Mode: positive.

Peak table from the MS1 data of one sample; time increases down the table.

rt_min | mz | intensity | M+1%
16.90 | 666.656 | 2.9e1 | -
16.90 | 552.539 | 2.8e1 | -
16.90 | 215.128 | 1.8e1 | -
16.90 | 607.591 | 1.8e1 | -
16.90 | 681.610 | 1.6e1 | -
16.90 | 226.949 | 1.3e1 | -
16.91 | 580.583 | 3.4e1 | -
16.91 | 678.670 | 3.1e1 | -
16.91 | 602.561 | 2.8e1 | -
16.91 | 112.088 | 1.7e1 | -
16.91 | 531.397 | 1.5e1 | -
16.91 | 112.016 | 1.0e1 | -
16.92 | 605.578 | 3.5e1 | -
16.92 | 708.689 | 2.3e1 | -
16.92 | 642.591 | 1.8e1 | -
16.92 | 549.495 | 1.4e1 | -
16.92 | 599.514 | 1.3e1 | -
16.92 | 355.282 | 1.2e1 | -
16.92 | 158.962 | 1.2e1 | -
16.93 | 582.585 | 2.7e1 | -
16.93 | 696.679 | 2.3e1 | -
16.93 | 570.597 | 1.5e1 | -
16.93 | 521.489 | 1.3e1 | -
16.94 | 634.612 | 3.4e1 | -
16.94 | 592.587 | 3.2e1 | -
16.94 | 399.300 | 1.7e1 | -
16.94 | 714.677 | 1.6e1 | -
16.94 | 124.082 | 8.4e0 | -
16.94 | 569.484 | 8.1e0 | -
16.95 | 662.663 | 3.0e1 | -
16.95 | 616.583 | 2.6e1 | -
16.95 | 596.607 | 2.4e1 | -
16.95 | 532.468 | 1.2e1 | -
16.95 | 105.955 | 1.1e1 | -
16.95 | 740.714 | 1.0e1 | -
16.96 | 716.224 | 2.6e1 | -
16.96 | 520.488 | 1.4e1 | -
16.96 | 704.224 | 3.6e1 | -
16.96 | 618.581 | 2.8e1 | -
16.96 | 217.111 | 1.8e1 | -
16.97 | 709.161 | 2.8e1 | -
16.97 | 340.895 | 2.5e1 | -
16.97 | 341.273 | 1.5e1 | -
16.97 | 268.263 | 1.5e1 | -
16.98 | 226.958 | 1.0e1 | -
16.99 | 624.628 | 3.1e1 | -
16.99 | 559.489 | 1.4e1 | -
16.99 | 282.278 | 1.1e1 | -
16.99 | 326.882 | 6.1e0 | -
17.00 | 182.190 | 2.9e1 | -
17.01 | 585.481 | 1.2e1 | -
17.01 | 313.333 | 2.1e1 | -
17.01 | 541.555 | 1.2e1 | -
17.02 | 732.721 | 1.1e1 | -
17.03 | 632.614 | 3.2e1 | -
17.03 | 217.103 | 1.9e1 | -
17.04 | 273.169 | 3.6e1 | -
17.04 | 552.546 | 3.2e1 | -
17.04 | 391.285 | 3.2e1 | -
17.05 | 658.612 | 3.4e1 | -
17.05 | 674.651 | 3.2e1 | -
17.05 | 623.630 | 3.1e1 | -
17.05 | 568.573 | 3.0e1 | -
17.05 | 624.638 | 2.9e1 | -
17.05 | 682.644 | 2.5e1 | -
17.05 | 508.469 | 1.6e1 | -
17.05 | 105.960 | 1.2e1 | -
17.06 | 630.583 | 3.4e1 | -
17.06 | 549.519 | 2.4e1 | -
17.06 | 572.518 | 1.6e1 | -
17.06 | 355.289 | 1.4e1 | -
17.06 | 102.095 | 1.3e1 | -
17.06 | 399.309 | 2.8e1 | -
17.06 | 549.504 | 2.5e1 | -
17.06 | 368.389 | 2.3e1 | -
17.06 | 700.650 | 2.0e1 | -
17.06 | 597.485 | 8.3e0 | -
17.07 | 581.578 | 3.6e1 | -
17.07 | 593.571 | 3.4e1 | -
17.07 | 601.536 | 2.8e1 | -
17.07 | 721.648 | 1.3e1 | -
17.07 | 715.702 | 1.0e1 | -
17.08 | 690.669 | 3.0e1 | -
17.08 | 565.540 | 2.9e1 | -
17.09 | 686.644 | 3.6e1 | -
17.09 | 638.661 | 3.5e1 | -
17.09 | 579.558 | 2.9e1 | -
17.09 | 763.694 | 1.1e1 | -
17.10 | 666.680 | 3.1e1 | -
17.10 | 615.553 | 3.0e1 | -
17.10 | 129.990 | 2.8e1 | -
17.10 | 537.522 | 2.4e1 | -
17.10 | 571.505 | 2.0e1 | -
17.10 | 124.090 | 1.1e1 | -
17.11 | 574.531 | 2.8e1 | -
17.11 | 727.674 | 8.1e0 | -
17.12 | 554.566 | 3.4e1 | -
17.12 | 591.558 | 3.2e1 | -
17.12 | 675.648 | 3.1e1 | -
17.12 | 712.646 | 1.9e1 | -
17.12 | 676.657 | 3.5e1 | -
17.12 | 747.523 | 3.3e1 | -
17.12 | 542.573 | 1.6e1 | -
17.13 | 689.661 | 2.8e1 | -
17.13 | 217.111 | 1.9e1 | -
17.13 | 518.468 | 1.3e1 | -
17.13 | 772.733 | 1.3e1 | -
17.14 | 684.210 | 3.0e1 | -
17.14 | 546.507 | 2.1e1 | -
17.14 | 683.629 | 2.1e1 | -
17.14 | 520.492 | 2.0e1 | -
17.14 | 555.561 | 1.9e1 | -
17.14 | 598.519 | 1.8e1 | -
17.14 | 766.730 | 1.5e1 | -
17.14 | 494.471 | 1.4e1 | -
17.14 | 495.456 | 1.1e1 | -
17.15 | 624.654 | 3.0e1 | -
17.15 | 419.315 | 2.6e1 | -
17.15 | 482.409 | 2.1e1 | -
17.15 | 549.521 | 2.1e1 | -
17.16 | 616.581 | 3.4e1 | -
17.16 | 617.572 | 3.4e1 | -
17.16 | 528.557 | 1.4e1 | -
17.16 | 259.147 | 1.3e1 | -
17.16 | 687.205 | 9.4e0 | -
17.16 | 378.334 | 9.1e0 | -
17.17 | 603.553 | 2.9e1 | -
17.17 | 698.221 | 2.4e1 | 71
17.17 | 560.521 | 1.9e1 | -
17.17 | 746.731 | 1.8e1 | -
17.17 | 540.537 | 3.4e1 | -
17.17 | 630.585 | 3.1e1 | -
17.18 | 487.367 | 2.6e1 | -
17.18 | 628.590 | 2.5e1 | -
17.18 | 103.958 | 2.5e1 | -
17.18 | 597.621 | 2.3e1 | -
17.18 | 529.438 | 1.2e1 | -
17.19 | 633.600 | 3.5e1 | -
17.19 | 548.509 | 3.3e1 | -
17.19 | 413.272 | 3.1e1 | -
17.19 | 706.712 | 2.7e1 | -
17.19 | 522.482 | 2.6e1 | -
17.19 | 655.594 | 1.7e1 | -
17.20 | 551.526 | 3.0e1 | -
17.20 | 553.544 | 2.2e1 | -
17.20 | 573.510 | 2.0e1 | -
17.20 | 496.487 | 2.0e1 | -
17.20 | 421.349 | 1.8e1 | -
17.20 | 526.432 | 1.7e1 | -
17.20 | 149.026 | 1.4e1 | -
17.21 | 642.587 | 3.7e1 | -
17.21 | 609.606 | 3.5e1 | -
17.21 | 588.530 | 3.0e1 | -
17.21 | 673.624 | 2.6e1 | -
17.21 | 571.491 | 2.5e1 | -
17.21 | 656.610 | 2.4e1 | -
17.21 | 393.307 | 2.3e1 | -
17.21 | 484.479 | 1.0e1 | -
17.21 | 757.699 | 8.1e0 | -
17.22 | 674.651 | 3.3e1 | -
17.22 | 704.695 | 3.1e1 | -
17.23 | 562.524 | 3.6e1 | -
17.23 | 512.526 | 1.8e1 | -
17.23 | 542.561 | 1.5e1 | -
17.23 | 112.112 | 1.1e1 | -
17.23 | 629.585 | 2.5e1 | -
17.24 | 686.639 | 3.6e1 | -
17.24 | 536.523 | 3.3e1 | -
17.24 | 657.608 | 2.6e1 | -
17.24 | 129.988 | 1.7e1 | -
17.24 | 735.720 | 1.5e1 | -
17.24 | 331.205 | 1.2e1 | -
17.24 | 770.713 | 1.1e1 | -
17.25 | 652.660 | 3.6e1 | -
17.25 | 182.190 | 2.8e1 | -
17.25 | 124.087 | 1.1e1 | -
17.26 | 643.581 | 3.5e1 | -
17.26 | 102.093 | 1.7e1 | -
17.27 | 588.541 | 2.9e1 | -
17.27 | 572.519 | 2.2e1 | -
17.27 | 545.487 | 1.6e1 | -
17.27 | 728.635 | 1.5e1 | -
17.27 | 764.541 | 1.5e1 | -
17.27 | 438.383 | 1.2e1 | -
17.27 | 753.709 | 1.1e1 | -
17.28 | 663.648 | 3.0e1 | -
17.28 | 419.320 | 2.6e1 | -
17.28 | 707.669 | 1.7e1 | -
17.28 | 513.521 | 1.6e1 | -
17.28 | 521.480 | 1.5e1 | -
17.28 | 505.441 | 1.4e1 | -
17.29 | 603.562 | 3.3e1 | -
17.29 | 570.464 | 2.2e1 | -
17.29 | 112.089 | 2.1e1 | -
17.29 | 575.434 | 1.8e1 | -
17.30 | 657.587 | 2.4e1 | -
17.30 | 668.577 | 1.9e1 | -
17.30 | 525.517 | 1.7e1 | -
17.30 | 530.474 | 1.5e1 | -
17.30 | 763.740 | 1.4e1 | -
17.30 | 378.367 | 1.2e1 | -
17.31 | 339.345 | 2.3e1 | -
17.31 | 510.509 | 1.9e1 | -
17.31 | 542.574 | 1.5e1 | -
17.32 | 659.624 | 3.2e1 | -
17.32 | 498.493 | 1.8e1 | -
17.32 | 503.423 | 8.1e0 | -
17.33 | 611.604 | 3.0e1 | -
17.33 | 549.514 | 2.4e1 | -
17.33 | 641.557 | 2.0e1 | -
17.33 | 558.497 | 1.8e1 | -
17.33 | 526.544 | 1.7e1 | -
17.33 | 105.956 | 1.0e1 | -
17.33 | 149.029 | 8.1e0 | -
17.34 | 616.568 | 3.7e1 | -
17.34 | 605.572 | 3.3e1 | -
17.34 | 642.597 | 2.6e1 | -
17.34 | 539.530 | 2.4e1 | -
17.34 | 506.466 | 1.5e1 | -
17.34 | 407.325 | 9.1e0 | -
17.34 | 626.566 | 2.6e1 | -
17.34 | 553.541 | 2.5e1 | -
17.34 | 687.639 | 2.4e1 | -
17.34 | 419.311 | 2.0e1 | -
17.34 | 521.467 | 1.4e1 | -
17.34 | 809.729 | 1.0e1 | -
17.35 | 643.600 | 2.4e1 | -
17.35 | 740.705 | 1.2e1 | -
17.36 | 661.633 | 3.4e1 | -
17.36 | 146.980 | 3.3e1 | -
17.36 | 575.526 | 3.2e1 | -
17.36 | 644.604 | 3.1e1 | -
17.36 | 702.653 | 2.8e1 | -
17.36 | 399.315 | 2.7e1 | -
17.36 | 534.498 | 2.4e1 | -
17.36 | 689.655 | 2.3e1 | -
17.36 | 518.472 | 1.8e1 | -
17.36 | 751.525 | 1.3e1 | -
17.37 | 393.308 | 1.9e1 | -
17.37 | 557.477 | 1.5e1 | -
17.37 | 752.723 | 1.3e1 | -
17.38 | 577.553 | 2.9e1 | -
17.38 | 551.533 | 2.4e1 | -
17.38 | 505.456 | 2.1e1 | -
17.38 | 572.510 | 1.6e1 | -
17.38 | 751.723 | 1.5e1 | -
17.39 | 579.559 | 3.1e1 | -
17.39 | 510.497 | 2.1e1 | -
17.39 | 595.597 | 3.3e1 | -
17.39 | 623.620 | 3.2e1 | -
17.39 | 542.563 | 2.4e1 | -
17.39 | 535.503 | 2.2e1 | -
17.39 | 444.337 | 1.0e1 | -
17.40 | 640.572 | 2.6e1 | -
17.40 | 482.453 | 1.3e1 | -
17.41 | 658.621 | 3.6e1 | -
17.41 | 561.509 | 2.8e1 | -
17.41 | 537.513 | 2.8e1 | -
17.41 | 700.662 | 2.6e1 | -
17.41 | 549.524 | 2.4e1 | -
17.41 | 597.597 | 2.4e1 | -
17.41 | 158.966 | 2.1e1 | -
17.41 | 111.021 | 1.9e1 | -
17.41 | 719.675 | 1.8e1 | -
17.41 | 742.704 | 1.5e1 | -
17.41 | 517.442 | 9.1e0 | -
17.42 | 552.535 | 3.7e1 | -
17.42 | 102.091 | 2.2e1 | -
17.42 | 744.762 | 1.2e1 | -
17.43 | 637.652 | 2.6e1 | -
17.43 | 673.639 | 2.5e1 | -
17.43 | 508.481 | 2.2e1 | -
17.43 | 685.643 | 1.6e1 | -
17.43 | 728.598 | 1.3e1 | -
17.44 | 665.658 | 2.9e1 | -
17.44 | 548.516 | 2.9e1 | -
17.44 | 691.655 | 2.2e1 | -
17.45 | 226.952 | 3.3e1 | -
17.45 | 577.543 | 2.8e1 | -
17.45 | 655.585 | 2.4e1 | -
17.45 | 586.534 | 2.1e1 | -
17.45 | 236.985 | 1.6e1 | -
17.45 | 541.547 | 1.3e1 | -
17.45 | 777.718 | 1.1e1 | -
17.45 | 250.193 | 1.0e1 | -
17.45 | 486.497 | 9.1e0 | -
17.45 | 574.527 | 3.1e1 | -
17.45 | 640.647 | 2.3e1 | -
17.45 | 683.626 | 2.0e1 | -
17.46 | 568.574 | 3.4e1 | -
17.46 | 686.651 | 3.0e1 | -
17.46 | 522.508 | 2.8e1 | -
17.46 | 697.651 | 2.4e1 | -
17.46 | 112.112 | 9.1e0 | -
17.47 | 226.957 | 3.4e1 | -
17.47 | 616.576 | 3.2e1 | -
17.47 | 575.526 | 2.5e1 | -
17.47 | 748.738 | 2.4e1 | -
17.47 | 406.326 | 1.7e1 | -
17.47 | 149.936 | 1.0e1 | -
17.47 | 555.456 | 8.1e0 | -
17.48 | 569.584 | 1.9e1 | -
17.48 | 713.659 | 1.4e1 | -
17.48 | 765.700 | 9.1e0 | -
17.49 | 600.556 | 2.8e1 | -
17.50 | 710.671 | 2.3e1 | -
17.50 | 509.490 | 1.3e1 | -
17.50 | 182.191 | 3.6e1 | -
17.50 | 522.490 | 2.8e1 | -
17.50 | 339.347 | 2.6e1 | -
17.50 | 558.492 | 1.9e1 | -
17.50 | 764.740 | 1.3e1 | -
17.51 | 581.565 | 3.6e1 | -
17.51 | 637.640 | 3.4e1 | -
17.51 | 524.506 | 2.7e1 | -
17.51 | 573.509 | 2.0e1 | -
17.51 | 391.295 | 1.4e1 | -
17.51 | 173.080 | 1.0e1 | -
17.52 | 536.516 | 3.5e1 | -
17.52 | 217.110 | 2.7e1 | -
17.52 | 112.086 | 1.4e1 | -
17.52 | 136.021 | 1.2e1 | -
17.52 | 282.231 | 1.0e1 | -
17.53 | 562.532 | 3.4e1 | -
17.53 | 682.626 | 2.5e1 | -
17.53 | 507.452 | 1.4e1 | -
17.54 | 631.594 | 3.7e1 | -
17.54 | 633.616 | 3.3e1 | -
17.54 | 565.540 | 2.9e1 | -
17.54 | 569.567 | 2.8e1 | -
17.54 | 588.550 | 2.6e1 | -
17.54 | 587.540 | 2.4e1 | -
17.54 | 752.715 | 1.2e1 | -
17.55 | 674.651 | 3.6e1 | -
17.55 | 598.617 | 1.3e1 | -
17.55 | 147.934 | 1.1e1 | -
17.56 | 551.538 | 2.4e1 | -
17.56 | 215.129 | 2.3e1 | -
17.56 | 561.508 | 2.1e1 | -
17.56 | 487.385 | 1.5e1 | -
17.56 | 776.773 | 1.3e1 | -
17.56 | 591.562 | 3.3e1 | -
17.56 | 684.637 | 2.9e1 | -
17.56 | 687.650 | 2.2e1 | -
17.56 | 697.628 | 1.3e1 | -
17.57 | 611.637 | 1.9e1 | -
17.57 | 545.488 | 1.3e1 | -
17.57 | 555.460 | 1.0e1 | -
17.58 | 538.533 | 3.7e1 | -
17.58 | 790.251 | 3.4e1 | -
17.58 | 619.590 | 3.2e1 | -
17.58 | 273.168 | 3.1e1 | -
17.58 | 702.674 | 2.6e1 | -
17.58 | 144.150 | 1.2e1 | -
17.59 | 676.661 | 3.2e1 | -
17.59 | 653.630 | 2.3e1 | -
17.59 | 112.089 | 1.8e1 | -
17.59 | 304.968 | 1.1e1 | -
17.61 | 145.988 | 3.0e1 | -
17.61 | 589.533 | 2.5e1 | -
17.61 | 413.277 | 2.5e1 | -
17.61 | 548.508 | 2.2e1 | -
17.61 | 699.645 | 1.7e1 | -
17.61 | 575.414 | 1.4e1 | -
17.61 | 646.629 | 3.5e1 | -
17.61 | 141.140 | 2.0e1 | -
17.62 | 129.991 | 3.6e1 | -
17.62 | 615.545 | 3.0e1 | -
17.62 | 600.537 | 2.8e1 | -
17.62 | 702.854 | 2.6e1 | -
17.62 | 760.732 | 2.0e1 | -
17.62 | 598.513 | 2.0e1 | -
17.63 | 652.667 | 3.6e1 | -
17.63 | 616.577 | 3.5e1 | -
17.63 | 655.589 | 2.9e1 | -
17.63 | 605.899 | 2.1e1 | -
17.63 | 597.602 | 1.8e1 | -
17.64 | 617.563 | 3.7e1 | -
17.64 | 469.929 | 3.4e1 | -
17.64 | 526.526 | 2.7e1 | -
17.64 | 560.509 | 1.8e1 | -
17.64 | 197.979 | 1.5e1 | -
17.65 | 670.627 | 2.3e1 | -
17.65 | 838.832 | 2.2e1 | -
17.65 | 215.130 | 2.0e1 | -
17.65 | 523.503 | 1.9e1 | -
17.65 | 974.806 | 1.3e1 | -
17.66 | 718.699 | 3.3e1 | -
17.66 | 634.883 | 3.2e1 | -
17.66 | 217.105 | 2.2e1 | -
17.66 | 799.703 | 1.1e1 | -
17.67 | 577.545 | 3.2e1 | -
17.67 | 566.895 | 3.3e1 | -
17.67 | 539.529 | 2.5e1 | -
17.68 | 540.544 | 3.4e1 | -
17.68 | 554.559 | 3.2e1 | -
17.68 | 601.540 | 3.1e1 | -
17.68 | 671.613 | 2.9e1 | -
17.68 | 687.621 | 2.5e1 | -
17.68 | 494.465 | 1.6e1 | -
